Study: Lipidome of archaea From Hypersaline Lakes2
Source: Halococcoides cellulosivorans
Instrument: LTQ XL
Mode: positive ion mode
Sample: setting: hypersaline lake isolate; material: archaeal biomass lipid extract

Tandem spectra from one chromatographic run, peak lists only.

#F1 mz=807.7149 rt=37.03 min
653.5642(100) | 733.6959(100) | 373.3112(79) | 357.3521(56) | 527.4539(46) | 211.1836(38) | 339.3980(28) | 509.4337(23) |
734.8268(22) | 435.4928(19) | 789.5588(15) | 355.1385(14) | 528.4664(11) | 654.9335(8) | 453.4299(7) | 173.1852(7) |
197.1794(7) | 491.7659(6) | 183.0278(6) | 790.8849(5) | 340.3879(5) | 510.6773(3) | 654.2531(3) | 198.1676(2) |
436.5064(2) | 213.1892(2)

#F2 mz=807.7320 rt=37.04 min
653.5844(100) | 733.5357(62) | 527.3207(61) | 357.3090(45) | 373.2694(43) | 211.1235(26) | 789.7279(22) | 435.5021(13) |
197.0266(11) | 509.2256(10) | 491.4721(5) | 183.1873(5) | 453.4781(4) | 509.9136(4) | 355.0759(2) | 635.3014(2)

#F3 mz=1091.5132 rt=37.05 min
994.5694(100) | 1021.6921(42) | 992.5878(20) | 1022.7042(19) | 1072.6014(17) | 794.2902(11) | 953.6770(9) | 1023.7266(5) |
1074.5071(5) | 954.7617(4) | 1071.9722(4) | 912.6373(3) | 1024.8688(2) | 795.2838(2)

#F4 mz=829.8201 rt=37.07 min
675.7942(100) | 811.8127(16) | 457.4870(14) | 549.5462(7) | 827.7714(7) | 675.1182(5) | 755.7734(5) | 773.7562(4) |
673.7889(4)

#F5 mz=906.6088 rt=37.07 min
887.4931(100) | 807.7856(94) | 824.5184(19) | 808.7797(16) | 888.6046(16) | 825.8087(3)

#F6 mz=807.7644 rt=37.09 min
653.5167(100) | 527.4973(80) | 733.6113(74) | 373.2377(67) | 509.5433(42) | 339.2655(38) | 789.7753(25) | 211.0568(18) |
435.3157(15) | 453.4821(8) | 196.9227(8) | 635.6962(6) | 173.0546(4) | 301.7899(3) | 373.8718(3) | 491.4711(3) |
179.0508(3) | 195.0607(3)

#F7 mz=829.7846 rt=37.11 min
675.8266(100) | 811.8270(12) | 457.5370(11) | 827.8040(11) | 549.5412(10) | 755.9232(5) | 673.7827(5) | 550.4691(3) |
773.8271(2)

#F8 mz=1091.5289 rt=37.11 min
994.7061(100) | 1021.5936(97) | 1022.6790(44) | 992.5624(42) | 1072.5674(41) | 794.2397(23) | 953.7146(22) | 993.8398(17) |
1023.6901(15) | 954.6851(10) | 1074.5649(7) | 795.3048(5) | 1024.7800(5) | 912.7773(5) | 1073.6809(4) | 955.7356(3) |
1088.9016(2) | 1071.9517(2) | 1044.0654(2)

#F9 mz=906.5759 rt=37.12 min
807.7152(100) | 887.5334(97) | 824.3369(15) | 808.7068(13) | 888.5624(10) | 825.3561(7) | 826.2481(2)

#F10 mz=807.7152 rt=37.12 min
357.3580(100) | 733.7054(99) | 653.5551(98) | 527.6100(79) | 373.2892(76) | 211.1281(34) | 789.6767(24) | 509.5377(20) |
435.3900(16) | 339.2724(15) | 734.6521(10) | 453.5228(10) | 654.4408(9) | 197.1610(6) | 635.5017(5) | 528.5108(4) |
510.3463(4) | 358.1620(4) | 213.0596(4) | 763.7132(3) | 228.9869(3) | 790.4955(2) | 167.1698(2)

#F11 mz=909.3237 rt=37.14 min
829.8753(100) | 827.7321(14) | 890.5184(10) | 828.9395(9) | 810.7786(5) | 549.4520(4) | 808.6326(3) | 891.6753(3)

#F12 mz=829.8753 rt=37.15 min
675.7896(100) | 827.8572(18) | 549.5594(16) | 811.6770(16) | 457.5225(13) | 673.7870(10) | 550.5927(5) | 755.8807(5) |
773.7901(4)

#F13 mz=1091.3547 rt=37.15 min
1021.6861(100) | 1072.4271(51) | 992.5750(49) | 1022.6814(47) | 994.7182(24) | 794.3513(20) | 993.7067(19) | 953.6919(19) |
1023.6899(13) | 954.6936(8) | 1073.7504(8) | 793.7435(6) | 1020.7503(4) | 1024.6301(4) | 795.3871(3) | 955.7741(3) |
1043.7034(3)

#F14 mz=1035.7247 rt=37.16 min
811.5740(100) | 357.3962(82) | 947.7681(81) | 991.7576(81) | 397.3284(76) | 353.2163(62) | 529.3763(60) | 309.3031(58) |
441.4144(55) | 661.4067(55) | 485.4468(52) | 727.5715(44) | 265.1354(44) | 573.4992(43) | 705.4246(41) | 903.7877(40) |
683.5624(40) | 617.3151(38) | 812.6500(37) | 621.4716(35) | 992.7303(34) | 354.1938(30) | 267.2593(29) | 859.4102(27) |
771.5145(26) | 665.3724(25) | 398.8593(24) | 311.2490(23)

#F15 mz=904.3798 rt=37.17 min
807.6659(100) | 887.6478(77) | 887.0129(11) | 824.4368(9) | 883.6783(6) | 869.7379(5) | 884.6210(3) | 870.6861(3) |
249.0552(2) | 885.6733(2)

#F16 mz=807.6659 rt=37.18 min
653.6206(100) | 357.3940(95) | 733.6061(71) | 527.5244(64) | 789.8069(33) | 509.3406(31) | 435.3424(29) | 211.0994(27) |
339.3817(24) | 635.6185(12) | 453.4378(10) | 197.1522(9) | 355.0527(8) | 372.7892(7) | 789.1323(4) | 173.0360(3) |
228.9901(3) | 491.5153(3) | 277.3476(3) | 225.1234(2) | 223.0098(2)

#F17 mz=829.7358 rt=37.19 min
675.7443(100) | 829.7366(43) | 549.4997(19) | 811.7453(17) | 457.3998(16) | 827.7798(15) | 675.0291(10) | 550.5534(6) |
755.8434(5) | 673.7966(5) | 773.7119(4) | 737.6429(3)

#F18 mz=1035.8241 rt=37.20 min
313.3010(100) | 265.3321(88) | 991.5779(73) | 811.6494(73) | 397.2772(72) | 441.2951(67) | 485.2917(67) | 947.6981(62) |
573.4160(55) | 353.2951(53) | 529.2604(53) | 357.3195(47) | 617.3488(37) | 841.5798(34) | 903.8747(31) | 815.6573(30) |
727.3785(30) | 948.8537(28) | 221.1345(23) | 337.0924(23) | 661.5377(23) | 401.1344(18) | 621.1664(17) | 771.5205(17) |
267.2121(16) | 530.4256(16) | 705.5154(15) | 399.4114(15)

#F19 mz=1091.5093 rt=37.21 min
1021.7404(100) | 994.6402(58) | 992.5842(44) | 1022.6397(44) | 1072.6515(42) | 993.6585(25) | 794.2530(25) | 953.6480(22) |
1021.0595(19) | 1023.6931(18) | 1072.0171(14) | 954.7172(11) | 1073.7847(8) | 795.3350(7) | 1043.6533(4) | 1024.6794(4) |
991.9472(3) | 955.7128(3) | 1074.6622(3) | 799.2192(3) | 952.7000(3)

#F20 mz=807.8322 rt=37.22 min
653.6260(100) | 733.7468(92) | 373.4381(82) | 357.4149(66) | 527.4967(49) | 211.0287(35) | 789.7007(28) | 339.3731(28) |
509.4908(27) | 435.3598(11) | 453.4357(9) | 169.1533(7) | 355.4216(6) | 635.6916(5) | 356.8119(4) | 787.9827(3) |
165.1027(3) | 429.1328(2) | 173.1057(2)

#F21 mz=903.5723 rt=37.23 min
869.6793(100) | 870.7043(88) | 884.7473(85) | 883.7361(73) | 249.1779(54) | 603.7485(52) | 733.6492(36) | 734.5508(30) |
605.6965(27) | 885.7327(26) | 267.2188(20) | 603.0302(18) | 604.7218(17) | 601.7046(17) | 631.4936(14) | 887.6049(14) |
886.7380(13) | 790.2250(12) | 789.4084(11) | 843.9112(10) | 357.2031(10) | 853.3391(10) | 900.8307(10) | 735.6140(8) |
586.6425(8) | 549.6149(7) | 901.7972(6) | 652.5922(6)

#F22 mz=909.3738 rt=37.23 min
829.8403(100) | 827.6300(26) | 828.8056(14) | 890.6111(7) | 549.5300(7) | 808.6868(5) | 810.7770(5) | 629.1185(4) |
889.8789(3) | 891.6623(2)

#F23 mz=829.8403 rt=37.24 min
675.8782(100) | 827.7654(43) | 829.8284(41) | 549.4780(40) | 673.6815(16) | 811.9233(15) | 457.4945(13) | 674.7485(13) |
550.5118(13) | 755.7541(5) | 773.9429(4) | 810.9498(2) | 809.9722(2) | 737.8781(2)

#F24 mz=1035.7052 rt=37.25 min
357.2789(100) | 991.7169(73) | 313.3396(67) | 309.2075(53) | 353.2388(52) | 573.3234(47) | 529.3531(44) | 485.3644(36) |
265.1728(35) | 811.6889(33) | 903.6238(33) | 947.7411(32) | 992.8533(32) | 397.3728(31) | 661.3526(27) | 859.6325(26) |
705.4339(24) | 621.4564(22) | 929.6257(20) | 617.4697(19) | 723.8289(17) | 311.1213(15) | 683.4185(15) | 221.2296(14) |
727.5452(14) | 577.3986(13) | 639.6257(13) | 815.6097(13)

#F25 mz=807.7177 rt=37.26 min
653.6754(100) | 733.6733(95) | 527.4695(51) | 373.3763(48) | 211.1393(40) | 789.6188(32) | 339.4152(26) | 509.4548(26) |
435.4561(16) | 356.9703(14) | 355.2050(14) | 653.0228(8) | 183.1240(7) | 197.1813(5) | 249.2390(4) | 451.2854(4) |
247.2128(3) | 735.6711(3) | 283.0453(2)

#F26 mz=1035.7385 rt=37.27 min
811.6837(100) | 357.1440(70) | 991.7763(62) | 309.3367(59) | 313.2813(56) | 441.3520(55) | 353.3318(54) | 947.8723(52) |
485.2872(42) | 573.3234(39) | 529.3129(32) | 265.3037(32) | 709.4130(26) | 705.6165(19) | 595.4773(19) | 771.3939(18) |
621.3028(18) | 397.4226(17) | 533.0948(17) | 948.8462(16) | 812.7362(16) | 399.4282(15) | 797.3510(15) | 267.1593(15) |
639.4655(14) | 219.2244(14) | 903.7576(14) | 293.1315(13)

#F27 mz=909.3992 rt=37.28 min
829.8522(100) | 827.7186(47) | 828.8079(24) | 549.5397(13) | 890.6021(11) | 629.0944(10) | 810.7531(6) | 808.6221(6) |
889.8337(4) | 550.6255(4) | 891.6382(3) | 630.2028(2)

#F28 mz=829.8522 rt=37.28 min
675.7915(100) | 549.4581(99) | 827.7546(90) | 673.8253(38) | 674.9072(29) | 550.5776(24) | 457.3304(17) | 811.8637(16) |
810.8057(4) | 755.6177(4) | 773.9500(4) | 809.7344(2) | 737.7241(2) | 774.8884(2)

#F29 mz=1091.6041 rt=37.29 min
1021.6176(100) | 1022.6042(52) | 994.8120(50) | 992.6183(40) | 1072.4426(39) | 993.8264(31) | 794.2576(22) | 1020.7925(22) |
953.7673(22) | 1023.6880(13) | 1073.4590(11) | 954.7318(10) | 799.2162(9) | 795.3035(8) | 1071.7869(6) | 1074.4709(4) |
1043.5627(4) | 719.6965(3) | 955.6055(3) | 1019.8103(3) | 952.7628(2) | 1024.7405(2) | 912.6104(2)

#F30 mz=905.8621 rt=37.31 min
807.7353(100) | 887.5042(98) | 824.5715(15)

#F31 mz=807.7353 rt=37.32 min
653.6462(100) | 373.4407(91) | 733.7175(83) | 357.3826(75) | 527.4772(63) | 339.3215(32) | 337.3692(28) | 789.5716(24) |
211.1224(23) | 509.4418(22) | 435.4944(17) | 355.4406(13) | 183.2072(8) | 491.3618(5) | 281.2913(4) | 225.2151(4) |
734.6526(4) | 319.3567(4) | 172.9740(4) | 453.4572(3) | 229.1551(3) | 196.8112(2)

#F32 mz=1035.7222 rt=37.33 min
811.3995(100) | 357.3284(94) | 991.7537(93) | 947.7132(78) | 441.2645(72) | 485.3032(68) | 309.2449(66) | 353.3835(61) |
397.4042(59) | 313.3148(51) | 529.2493(49) | 661.5659(44) | 903.7575(42) | 617.3846(42) | 487.4305(40) | 992.6977(39) |
665.3292(32) | 1017.6362(30) | 573.5683(28) | 705.5081(28) | 572.8033(26) | 859.5182(24) | 841.6064(24) | 885.6918(24) |
797.5714(23) | 221.2267(23) | 355.3243(20) | 486.2717(19)

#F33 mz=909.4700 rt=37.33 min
829.8121(100) | 827.6754(66) | 828.7609(34) | 549.5307(20) | 629.0831(15) | 890.5418(11) | 550.5381(5) | 889.8452(5) |
810.8394(5) | 808.5278(5) | 891.5488(4) | 809.7449(3) | 630.2234(3) | 825.7081(3) | 830.9417(2)

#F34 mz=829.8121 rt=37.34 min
549.4814(100) | 675.9134(99) | 827.8294(72) | 673.8730(32) | 550.5875(28) | 674.8634(19) | 457.5250(15) | 811.8885(6) |
811.2288(6) | 755.8445(4) | 737.6284(3) | 774.7638(2) | 773.6701(2) | 455.4083(2) | 531.4912(2)

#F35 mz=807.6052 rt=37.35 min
653.6964(100) | 527.4073(68) | 733.6097(66) | 373.3734(56) | 357.3383(46) | 337.3535(32) | 509.3649(28) | 339.3580(24) |
211.1705(20) | 435.5124(14) | 789.6733(10) | 197.2207(6) | 182.8659(5) | 528.3554(5) | 355.2263(3) | 653.0826(3) |
213.1811(3) | 224.9913(3) | 283.1915(3) | 491.5455(3) | 296.9033(2)

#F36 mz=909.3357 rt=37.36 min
827.8017(100) | 829.7355(79) | 828.8092(43) | 549.4557(27) | 629.0820(24) | 890.6804(14) | 550.5236(7) | 808.7278(7) |
889.6104(6) | 810.7277(6) | 809.8738(4) | 630.1876(4) | 825.7629(4) | 891.6958(3)

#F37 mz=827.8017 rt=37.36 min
549.5191(100) | 673.7278(35) | 675.8168(30) | 674.7401(21) | 550.5031(17) | 809.6944(8) | 457.4490(6) | 811.9301(4) |
810.8632(3)

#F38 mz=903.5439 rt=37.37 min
883.6895(100) | 869.6387(90) | 884.7573(66) | 885.6674(59) | 603.6866(55) | 870.7398(52) | 733.6918(41) | 249.0363(30) |
805.6266(28) | 871.8137(18) | 623.8647(18) | 527.4926(17) | 604.7133(16) | 607.2005(16) | 734.7551(14) | 886.7068(12) |
821.8832(12) | 900.7158(11) | 529.3513(10) | 631.5281(10) | 601.6210(9) | 357.3936(9) | 339.2418(9) | 267.1160(6) |
630.6314(6) | 872.7092(6) | 585.5401(6) | 789.6155(6)

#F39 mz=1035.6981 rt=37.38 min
991.6384(100) | 313.3663(82) | 811.5638(81) | 357.3307(77) | 947.6603(63) | 661.4417(57) | 265.2307(55) | 529.4686(54) |
353.3491(47) | 309.2630(46) | 397.3433(44) | 485.4264(42) | 929.3281(41) | 573.3917(41) | 665.3547(34) | 841.4872(30) |
621.3114(29) | 617.6509(27) | 705.4514(26) | 815.6005(19) | 311.3459(19) | 221.0835(18) | 307.2931(18) | 487.4233(18) |
812.5607(17) | 749.3558(17) | 709.3978(17) | 992.6467(16)

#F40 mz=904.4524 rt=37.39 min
807.7750(100) | 887.6959(81) | 886.8915(14) | 824.3726(9) | 869.5698(9) | 884.6996(8) | 883.6269(8) | 885.8298(5) |
870.7039(5) | 806.5481(5) | 603.5602(4) | 249.0502(3) | 624.0297(3) | 823.4997(3) | 825.1268(2)

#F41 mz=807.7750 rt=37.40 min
527.4731(100) | 653.5766(90) | 373.2768(77) | 733.7546(64) | 211.0984(30) | 357.4362(29) | 509.4982(22) | 528.4306(17) |
789.5326(16) | 435.3699(16) | 579.2054(11) | 197.2119(10) | 453.4224(8) | 223.1672(7) | 213.1266(7) | 183.0175(7) |
173.1355(6) | 620.4965(6) | 732.5870(4) | 255.2380(3) | 511.3864(2)

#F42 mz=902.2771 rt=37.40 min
883.5206(100) | 869.6682(91) | 870.6160(40) | 884.6074(36) | 603.6127(33) | 885.7561(32) | 733.6371(28) | 249.1532(28) |
899.8633(17) | 601.6403(13) | 734.6360(11) | 337.2866(8) | 805.7816(8) | 881.5998(6) | 529.6503(6) | 622.5884(6) |
747.7247(6) | 604.6579(6) | 789.7037(6) | 871.7546(4) | 602.5994(4) | 886.8380(4) | 868.0562(4) | 600.6019(3) |
467.4943(3) | 267.0612(3) | 723.7119(3) | 484.5363(3)

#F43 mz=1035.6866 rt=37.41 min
811.5101(100) | 357.2889(69) | 313.3899(64) | 353.2423(61) | 265.2546(57) | 485.4064(56) | 947.6760(54) | 617.4968(48) |
948.5339(46) | 397.3224(46) | 529.3480(43) | 573.4315(42) | 441.4313(42) | 309.1650(38) | 991.9728(36) | 355.3588(35) |
665.4124(31) | 860.1201(30) | 771.7266(28) | 903.6832(27) | 705.5665(26) | 661.3138(24) | 753.4734(21) | 221.0653(18) |
639.4678(17) | 841.5810(17) | 534.0511(16) | 683.6362(16)

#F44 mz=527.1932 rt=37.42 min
415.0239(100) | 406.3012(56) | 221.2621(25) | 407.0540(25) | 341.8202(23) | 229.7428(20) | 363.9439(17) | 273.8311(16) |
505.1685(15) | 243.2749(14) | 357.2275(13) | 265.2212(12) | 177.1679(12) | 133.1601(12) | 319.9401(11) | 313.3735(11) |
483.0782(11) | 199.2465(9) | 518.4216(7) | 385.6707(7) | 342.6768(7) | 353.3150(6) | 295.7502(5) | 503.4854(5) |
309.3233(5) | 415.9915(5) | 429.8238(4) | 520.6346(4)

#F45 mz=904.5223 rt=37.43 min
807.7411(100) | 887.5782(78) | 886.7695(26) | 885.7830(11) | 806.7913(11) | 883.6369(9) | 870.6743(9) | 884.6667(8) |
824.2225(7) | 624.1556(7) | 805.6330(7) | 869.6735(7) | 603.7557(6) | 608.4644(5) | 607.2151(5) | 625.1179(4) |
249.1103(3) | 544.0241(3) | 823.2028(3) | 527.5574(3) | 733.5975(3) | 604.5943(3) | 631.5380(3) | 822.1653(3) |
825.4256(3) | 871.7632(2) | 528.5556(2)

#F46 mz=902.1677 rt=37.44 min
883.6745(100) | 869.7372(98) | 884.6782(44) | 870.6933(38) | 885.6088(34) | 733.6934(31) | 603.6221(27) | 249.1577(27) |
789.7923(21) | 883.0117(15) | 734.7668(14) | 871.6725(14) | 805.8419(12) | 604.5344(10) | 601.7546(9) | 602.8364(9) |
790.7894(8) | 267.1043(8) | 467.5024(6) | 527.4627(6) | 899.8911(5) | 624.1898(5) | 868.5957(5) | 747.4420(5) |
877.6276(4) | 735.8538(4) | 453.5506(4) | 881.6641(3)

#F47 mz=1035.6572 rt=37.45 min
811.5286(100) | 357.3293(97) | 265.1720(59) | 661.4214(53) | 947.7104(53) | 529.4157(52) | 991.8222(49) | 353.2677(49) |
617.3866(48) | 313.3774(48) | 309.1450(47) | 397.2134(45) | 221.2133(45) | 812.6325(43) | 441.2864(37) | 903.4977(31) |
859.4614(30) | 573.5399(30) | 948.5107(26) | 815.9058(26) | 709.3406(21) | 771.4825(20) | 485.4638(19) | 992.7401(19) |
929.3083(19) | 753.4644(17) | 337.1458(16) | 705.5153(16)

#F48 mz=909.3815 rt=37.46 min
827.7093(100) | 829.8511(56) | 828.7835(52) | 549.4894(32) | 629.1949(24) | 890.5696(9) | 550.5373(9) | 810.8115(4) |
889.5366(4) | 630.1911(4) | 808.6658(3) | 628.5809(3) | 825.5937(2)

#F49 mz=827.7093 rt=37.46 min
549.3875(100) | 673.7870(44) | 550.5535(18) | 674.8599(16) | 675.8949(15) | 457.3511(8) | 809.7758(5) | 753.7086(3) |
825.8083(2)

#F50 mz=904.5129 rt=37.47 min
807.7669(100) | 887.6494(72) | 886.7363(36) | 806.4922(24) | 885.7549(21) | 884.8128(20) | 623.9426(18) | 883.7349(16) |
607.2800(13) | 805.5345(13) | 869.6169(12) | 624.8903(11) | 870.7102(11) | 823.4019(11) | 822.3434(10) | 603.6672(10) |
608.3102(10) | 824.4703(8) | 527.5059(7) | 733.5330(7) | 528.4858(6) | 734.4523(5) | 249.0830(4) | 871.7197(4) |
604.6435(3) | 544.2217(3) | 545.0560(3) | 543.5477(3)

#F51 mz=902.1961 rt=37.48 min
883.6712(100) | 869.7778(100) | 884.6348(53) | 885.5963(36) | 733.7443(35) | 870.7454(30) | 249.1781(28) | 603.6321(25) |
805.3595(24) | 883.0291(16) | 734.8249(14) | 601.7584(12) | 900.0871(11) | 357.3729(9) | 267.0922(7) | 622.2120(7) |
789.8521(6) | 604.5555(6) | 886.5585(6) | 822.2056(6) | 871.7463(5) | 607.3090(5) | 585.5212(5) | 624.6900(5) |
453.4228(4) | 527.4404(4) | 790.6756(4) | 339.3229(4)
